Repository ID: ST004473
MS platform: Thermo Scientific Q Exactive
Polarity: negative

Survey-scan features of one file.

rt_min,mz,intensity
12.72,172.958,4.5e5
12.89,164.039,1.8e6
12.89,118.092,5.5e5
12.92,146.966,7.2e5
12.92,118.010,5.6e5
12.94,203.029,5.7e5
12.97,118.051,3.7e7
12.97,146.046,1.4e6
12.97,259.091,1.3e6
12.97,304.135,9.4e5
12.97,72.009,7.9e5
12.99,200.054,8.0e5
13.04,219.563,2.1e6
13.06,440.133,2.0e6
13.06,118.092,4.9e5
13.08,194.906,6.9e6
13.08,115.921,1.5e6
13.08,195.906,1.2e6
13.08,272.883,6.8e5
13.08,236.953,6.1e5
13.08,238.000,4.9e5
13.08,126.905,4.9e5
13.13,96.960,1.7e8
13.13,194.927,2.9e7
13.13,259.839,4.0e6
13.13,216.909,2.2e6
13.13,134.895,1.9e6
13.13,97.959,1.4e6
13.13,179.883,1.2e6
13.13,118.942,8.9e5
13.13,178.963,4.8e5
13.13,260.839,4.6e5
13.13,195.927,4.6e5
13.15,136.892,6.3e5
13.18,96.991,2.2e6
13.18,174.937,2.0e6
13.18,196.885,1.7e6
13.18,336.859,4.8e5
13.20,89.024,2.7e6
13.20,96.930,1.3e6
13.20,252.915,1.3e6
13.23,194.906,1.3e7
13.23,195.906,2.1e6
13.23,272.883,1.5e6
13.23,217.003,1.0e6
13.23,192.911,6.8e5
13.25,115.921,1.4e6
13.25,145.062,1.3e6
13.25,236.953,8.7e5
13.25,99.926,6.7e5
13.27,74.024,6.3e6
13.27,248.072,5.4e5
13.39,104.035,1.4e7
13.44,231.060,6.7e5
13.47,201.026,6.7e5
13.47,75.009,6.3e5
13.47,146.966,4.8e5
13.56,174.992,4.6e5
13.58,116.929,7.8e6
13.58,117.929,8.7e5
13.61,134.895,1.7e6
13.61,136.892,5.6e5
13.80,239.017,6.4e6
13.80,260.999,1.0e6
13.83,179.056,5.0e6
13.83,239.077,3.1e6
13.83,242.052,4.3e5
13.95,416.145,1.6e6
13.95,413.171,1.1e6
13.97,353.149,1.9e6
14.83,154.947,8.0e5
15.02,76.970,4.8e5
15.03,172.958,1.4e6
15.20,76.970,5.0e5
15.60,105.989,1.1e6
15.69,146.966,1.1e6
15.87,235.954,8.5e5
16.01,96.960,4.3e5
16.02,191.020,6.9e5
16.08,96.960,5.4e5
16.27,96.960,8.6e5
16.28,78.959,4.6e6
16.31,96.970,1.5e7
16.37,96.960,9.3e5
16.43,196.895,1.1e6
16.43,254.913,4.9e5
16.45,96.960,9.8e5
16.61,194.906,2.9e6
16.61,272.883,9.1e5
16.61,195.906,4.9e5
16.65,174.947,1.2e6
16.86,94.981,7.3e6
16.90,194.947,1.5e6
16.90,236.861,6.5e5
16.90,157.053,6.3e5
16.90,192.958,5.5e5
16.90,115.040,4.3e5
16.91,158.989,3.3e6
16.91,114.980,1.1e6
16.91,254.968,7.0e5
16.92,158.970,1.2e6
16.92,156.928,6.5e5
16.92,137.996,5.2e5
16.93,142.975,4.5e5
16.94,220.887,7.4e5
16.95,156.991,4.6e7
16.96,236.919,8.3e5
16.98,278.929,1.4e6
16.98,204.913,7.5e5
16.98,302.890,5.7e5
16.98,126.905,5.6e5
16.98,294.960,4.8e5
16.99,196.983,1.6e6
16.99,178.934,6.5e5
16.99,318.922,6.1e5
16.99,238.994,3.5e6
16.99,220.945,2.3e6
16.99,360.932,7.0e5
16.99,298.932,6.6e5
16.99,244.906,5.4e5
16.99,376.964,4.9e5
17.00,262.955,4.6e6
17.00,176.984,1.8e6
17.00,286.917,1.1e6
17.01,302.948,1.6e6
17.01,162.960,1.2e6
17.01,188.939,4.6e5
17.01,326.909,4.4e5
17.04,344.958,2.8e6
17.04,106.041,1.0e6
17.04,368.920,8.9e5
17.04,127.997,8.4e5
17.04,310.935,8.1e5
17.04,228.932,5.2e5
17.05,204.971,5.2e6
17.05,278.987,2.5e6
17.05,384.951,1.1e6
17.05,450.923,7.3e5
17.06,140.965,1.5e6
17.06,258.987,5.3e5
17.07,360.990,2.9e6
17.07,154.062,1.9e6
17.07,426.961,1.9e6
17.07,270.943,1.7e6
17.07,146.966,1.3e6
17.07,466.954,8.7e5
17.07,532.926,6.3e5
17.07,100.986,4.9e5
17.08,172.958,1.1e6
17.08,154.947,6.5e5
17.08,392.938,5.7e5
17.08,140.998,4.7e5
17.11,286.974,5.1e6
17.11,320.997,3.4e6
17.11,352.946,2.1e6
17.11,508.964,1.6e6
17.11,442.993,1.5e6
17.11,630.960,4.4e5
17.12,99.006,1.8e7
17.12,434.949,2.0e6
17.12,548.957,6.5e5
17.12,614.929,4.8e5
17.12,474.941,4.8e5
17.13,140.963,7.4e6
17.13,403.000,2.5e6
17.13,524.996,8.5e5
17.14,106.041,5.3e5
17.14,622.917,4.7e5
17.15,142.996,2.5e6
17.15,590.968,1.4e6
17.15,556.945,5.7e5
17.17,140.963,8.5e6
17.18,143.991,1.7e6
17.21,140.964,9.2e6
17.21,179.038,3.7e6
17.21,182.013,1.2e6
17.21,166.984,6.8e5
17.21,712.963,4.8e5
17.22,127.997,1.7e6
17.22,483.966,7.1e5
17.23,532.983,4.0e6
17.23,494.970,5.4e5
17.23,692.939,4.3e5
17.24,450.980,4.2e6
17.24,672.971,1.0e6
17.24,638.948,8.3e5
17.24,720.951,7.2e5
17.24,475.950,5.5e5
17.24,754.974,5.5e5
17.24,369.980,4.3e5
17.25,119.017,5.7e6
17.25,567.006,1.1e6
17.25,140.998,9.2e5
17.25,550.949,5.4e5
17.25,577.949,5.1e5
17.25,468.946,5.0e5
17.25,786.922,4.5e5
17.26,598.955,2.7e6
17.26,485.003,1.7e6
17.26,836.977,4.3e5
17.27,141.070,4.2e6
17.27,557.954,8.1e5
17.27,594.961,4.4e5
17.29,141.070,1.0e7
17.29,94.981,1.5e6
17.30,127.997,1.8e6
17.31,387.267,9.3e5
17.31,868.925,4.6e5
17.32,116.972,6.5e5
17.33,140.963,1.2e7
17.34,471.985,4.8e5
17.35,263.013,2.6e7
17.35,410.988,1.7e7
17.35,127.997,1.9e6
17.35,649.010,8.2e5
17.35,640.457,4.9e5
17.35,731.013,4.5e5
17.36,545.972,2.4e6
17.36,926.966,1.6e6
17.36,721.960,1.1e6
17.36,822.982,8.6e5
17.36,554.490,7.5e5
17.36,546.474,7.4e5
17.36,802.954,7.2e5
17.36,774.942,5.2e5
17.36,681.963,4.9e5
17.36,856.945,4.7e5
17.36,632.953,4.7e5
17.37,223.125,1.4e6
17.37,804.464,5.2e5
17.37,468.704,5.1e5
17.37,142.012,4.9e5
17.37,607.472,4.8e5
17.37,763.462,4.6e5
17.38,141.967,4.7e5
17.38,733.940,4.4e5
17.40,696.990,2.8e6
17.40,493.994,1.8e6
17.40,471.034,1.8e6
17.40,565.969,1.3e6
17.40,209.004,1.1e6
17.40,904.008,9.7e5
17.40,729.976,7.3e5
17.40,880.048,5.4e5
17.40,140.993,5.1e5
17.40,845.968,5.0e5
17.40,768.523,4.4e5
17.40,331.000,4.3e5
17.41,533.993,2.6e6
17.41,225.024,2.0e6
17.41,778.993,1.8e6
17.41,822.006,1.5e6
17.41,873.985,1.0e6
17.41,792.483,1.0e6
17.41,587.476,9.9e5
17.41,645.017,9.4e5
17.41,885.965,8.4e5
17.41,833.484,7.8e5
17.41,429.023,5.4e5
17.41,628.978,5.2e5
17.41,727.520,5.2e5
17.41,505.473,4.9e5
17.41,342.979,4.8e5
17.41,513.488,4.6e5
17.41,700.954,4.4e5
17.41,636.494,4.3e5
17.42,127.001,6.0e6
17.42,96.970,2.7e6
17.42,304.852,1.7e6
17.42,223.127,1.7e6
17.42,387.271,1.2e6
17.43,291.008,1.3e6
17.43,639.957,1.1e6
17.43,874.486,5.3e5
17.43,537.017,4.9e5
17.43,509.022,1.0e7
17.43,586.974,3.2e6
17.43,668.978,2.7e6
17.43,575.998,2.3e6
17.43,985.008,1.8e6
17.43,594.990,1.8e6
17.43,504.971,1.7e6
17.43,657.498,1.6e6
17.43,635.992,1.2e6
17.43,647.972,1.1e6
17.43,862.004,9.8e5
17.43,740.980,9.7e5
17.43,739.501,9.0e5
17.43,528.967,8.9e5
17.43,635.041,7.6e5
17.43,809.022,6.3e5
17.43,815.942,5.8e5
17.43,469.351,5.6e5
17.43,915.487,5.1e5
17.43,845.465,4.8e5
17.43,886.466,4.3e5
17.44,141.017,8.1e8
17.44,305.023,1.7e8
17.44,223.020,1.5e8
17.44,387.026,1.4e8
17.44,469.029,7.2e7
17.44,715.039,1.1e7
17.44,821.003,6.1e6
17.44,797.042,4.6e6
17.44,903.006,3.5e6
17.44,591.025,3.1e6
17.44,709.979,2.4e6
17.44,844.965,2.2e6
17.44,364.961,2.1e6
17.44,750.981,1.9e6
17.44,512.987,1.5e6
17.44,803.963,1.2e6
17.44,373.011,1.2e6
17.44,386.785,1.2e6
17.44,628.477,1.1e6
17.44,688.974,9.8e5
17.44,768.022,8.6e5
17.44,751.482,8.4e5
17.44,455.014,7.5e5
17.44,306.019,6.8e5
17.44,821.504,6.4e5
17.44,904.985,6.2e5
17.44,676.993,5.8e5
17.44,938.947,5.7e5
17.44,897.946,4.7e5
17.45,551.032,3.9e7
17.45,345.016,3.8e7
17.45,615.996,3.5e6
17.45,680.959,3.1e6
17.45,553.012,2.4e6
17.45,553.988,2.0e6
17.45,879.045,2.0e6
17.45,791.983,1.6e6
17.45,446.964,1.4e6
17.45,780.002,1.3e6
17.45,686.018,1.1e6
17.45,388.022,8.9e5
17.45,470.024,8.6e5
17.45,468.709,5.0e5
17.45,645.518,4.5e5
17.45,955.987,4.3e5
17.46,427.019,2.0e7
17.46,574.994,2.0e7
17.46,633.036,2.0e7
17.46,492.991,1.5e7
17.46,656.997,1.5e7
17.46,739.000,1.1e7
17.46,697.999,2.8e6
17.46,127.997,1.9e6
17.46,411.991,1.6e6
17.46,635.015,1.6e6
17.46,606.971,1.4e6
17.46,832.984,1.3e6
17.46,575.495,1.3e6
17.46,669.479,1.2e6
17.46,698.500,1.2e6
17.46,727.019,8.6e5
17.46,604.015,7.7e5
17.46,576.973,7.4e5
17.46,961.047,7.3e5
17.46,534.494,7.2e5
17.46,884.956,6.3e5
17.46,595.492,6.3e5
17.46,576.998,5.2e5
17.46,850.023,4.9e5
17.47,614.987,3.6e6
17.47,627.976,3.1e6
17.47,762.962,2.6e6
17.47,658.976,1.6e6
17.47,222.913,1.5e6
17.47,386.781,1.1e6
17.47,710.481,1.0e6
17.47,914.986,7.2e5
17.47,471.009,6.5e5
17.47,610.971,6.4e5
17.47,681.459,5.3e5
17.48,140.963,1.2e7
17.48,264.016,1.6e6
17.48,524.967,9.4e5
17.48,860.996,8.4e5
17.48,305.196,8.0e5
17.48,669.980,4.5e5
17.49,141.070,1.1e7
17.49,494.995,4.7e5
17.51,181.009,2.5e7
17.51,179.038,2.9e6
17.52,516.951,2.3e6
17.52,463.970,7.6e5
17.52,100.010,5.1e5
17.52,704.920,4.7e5
17.53,140.999,6.6e5
17.54,224.999,5.1e5
17.54,622.916,4.3e5
17.55,328.985,1.4e7
17.55,368.977,5.2e6
17.55,434.949,2.3e6
17.55,262.955,8.9e5
17.55,556.945,7.3e5
17.55,140.998,5.3e5
17.55,386.943,5.1e5
